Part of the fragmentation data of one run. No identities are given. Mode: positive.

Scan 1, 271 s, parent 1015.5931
337.250 10
462.264 100
463.264 26
464.273 12
480.276 67
481.276 17
482.280 6
498.217 4
498.287 58
499.289 28
516.296 28
517.307 4
518.293 4
1015.583 4

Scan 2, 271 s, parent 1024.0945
213.115 5
231.175 5
293.199 4
337.248 4
398.271 5
462.269 33
463.276 13
464.275 7
480.280 40
481.277 13
482.278 6
498.292 76
499.289 35
500.285 11
516.300 100
517.305 36
518.294 8
538.273 8
1014.607 5
1015.588 31
1016.501 4
1016.594 38
1017.601 9

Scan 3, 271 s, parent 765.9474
337.241 8
462.265 100
463.267 26
464.277 16
480.274 41
481.281 21
482.270 7
498.283 57
499.287 14
500.293 8
516.299 30
517.304 13
518.304 5

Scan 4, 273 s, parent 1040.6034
462.266 25
463.272 5
464.267 6
480.273 24
481.275 12
482.279 6
498.219 4
498.285 39
499.294 20
516.301 36
517.301 17
518.277 5
533.327 19
534.336 7
535.330 5
538.285 35
539.274 12
1031.594 100
1032.592 69
1033.593 24
1034.590 12
1035.578 7
1036.590 7

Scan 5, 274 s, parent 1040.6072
337.245 7
462.267 16
463.271 11
480.272 32
481.287 9
498.290 38
499.246 4
499.286 14
516.298 43
517.299 15
518.304 6
533.324 13
534.333 6
538.279 25
539.275 12
1031.594 100
1032.593 51
1033.599 26

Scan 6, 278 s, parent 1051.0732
150.049 6
263.144 6
337.263 6
352.105 5
437.731 6
462.271 53
463.275 16
480.275 37
481.286 19
498.285 45
499.196 5
499.294 14
500.314 7
516.303 57
517.308 14
518.313 5
533.325 32
534.332 8
535.314 5
538.280 50
539.295 20
556.360 5
793.456 6
1031.601 100
1032.592 49
1033.597 37
1034.602 10
1036.571 5

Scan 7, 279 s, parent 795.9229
126.017 6
199.178 12
227.174 31
228.179 10
229.164 6
248.133 8
277.156 7
326.246 12
337.257 25
425.312 20
462.268 100
463.275 37
464.279 13
465.276 7
477.306 6
480.282 50
481.280 34
482.284 6
498.290 60
499.294 17
500.301 8
516.300 26
533.321 12
538.223 10
538.279 39
539.292 17
541.304 7
554.232 11

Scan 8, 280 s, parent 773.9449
337.252 11
462.266 100
463.269 27
464.263 8
480.277 68
481.280 21
482.278 5
498.286 58
499.292 18
500.288 5
516.297 36
517.302 8

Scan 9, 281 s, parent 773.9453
230.115 5
242.190 4
319.243 4
337.251 14
338.263 4
462.267 100
463.267 36
464.263 6
464.283 7
465.275 4
480.276 82
481.282 25
482.284 8
498.290 77
499.288 21
500.289 11
516.300 39
517.302 12
518.301 4

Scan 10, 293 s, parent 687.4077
86.084 6
86.097 15
110.060 7
120.083 7
129.103 11
172.076 6
173.121 7
185.167 8
186.126 8
201.125 14
213.161 13
214.154 8
215.120 40
227.157 7
233.150 23
242.186 7
243.117 98
244.122 10
311.176 6
332.218 10
353.227 10
354.239 7
356.200 100
357.204 20
455.270 14
556.311 7
594.286 16
595.283 7

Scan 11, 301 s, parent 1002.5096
138.057 4
187.103 4
230.119 4
315.190 6
462.284 5
464.234 7
464.283 100
465.286 48
466.284 14
467.302 5
482.229 5
482.290 78
483.233 6
483.296 29
484.298 24
500.301 41
501.311 14
502.308 4
523.303 5
963.222 6
981.602 6
982.579 7
983.566 6
983.608 7
999.479 6
999.608 29
1000.598 15

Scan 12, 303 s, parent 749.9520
464.283 100
465.282 43
466.281 9
482.295 32
483.293 10
484.301 11
500.301 10

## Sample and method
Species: Mus musculus
Mass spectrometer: maXis
Method: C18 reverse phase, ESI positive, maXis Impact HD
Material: duodenum
Background: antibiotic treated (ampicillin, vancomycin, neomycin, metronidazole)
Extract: methanol-water (7:3)
Health: healthy
Treatment: gavage of phenylalanocholic, leucocholic and tyrosocholic acid mix
Dataset: Antibiotic Mice All Tissue
Tags: Antibiotics, Bile Acids, Mice tissue
